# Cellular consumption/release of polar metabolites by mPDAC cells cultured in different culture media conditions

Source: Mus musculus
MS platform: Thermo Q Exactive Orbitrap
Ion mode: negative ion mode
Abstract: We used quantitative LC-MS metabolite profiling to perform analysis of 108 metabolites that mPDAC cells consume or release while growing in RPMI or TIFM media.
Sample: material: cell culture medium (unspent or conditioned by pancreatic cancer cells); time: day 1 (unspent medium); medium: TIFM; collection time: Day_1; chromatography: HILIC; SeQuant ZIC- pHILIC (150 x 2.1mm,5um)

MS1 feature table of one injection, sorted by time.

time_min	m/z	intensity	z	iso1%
10.33	350.359	4.5e4	-	-
10.33	80.917	2.8e4	-	-
10.33	141.648	2.4e4	-	-
10.33	85.194	2.3e4	-	-
10.35	151.057	2.5e5	-	-
10.35	637.916	9.2e4	-	-
10.35	226.096	6.9e4	-	-
10.35	188.418	5.1e4	-	-
10.35	129.057	4.6e4	-	-
10.35	157.052	4.0e4	-	-
10.35	128.692	4.0e4	-	-
10.35	430.099	3.9e4	-	-
10.35	159.031	3.8e4	-	-
10.35	99.418	3.8e4	-	-
10.35	165.602	3.8e4	-	-
10.35	94.972	3.5e4	-	-
10.35	197.041	3.5e4	-	-
10.35	224.232	2.9e4	-	-
10.37	159.476	6.5e4	-	-
10.37	753.660	6.3e4	-	-
10.37	152.013	4.6e4	-	-
10.37	125.901	3.4e4	-	-
10.37	221.008	3.1e4	-	-
10.37	119.313	3.0e4	-	-
10.37	88.799	2.9e4	-	-
10.37	80.141	2.6e4	-	-
10.37	74.844	2.4e4	-	-
10.39	293.101	2.4e5	-	-
10.39	96.986	1.1e5	-	-
10.39	239.142	1.0e5	-	-
10.39	115.041	6.6e4	-	-
10.39	156.031	6.3e4	-	-
10.39	175.039	6.2e4	-	-
10.39	662.387	5.7e4	-	-
10.39	159.539	5.1e4	-	-
10.39	287.176	4.8e4	-	-
10.39	436.950	4.6e4	-	-
10.39	271.319	4.4e4	-	-
10.39	192.245	3.7e4	-	-
10.39	411.498	3.5e4	-	-
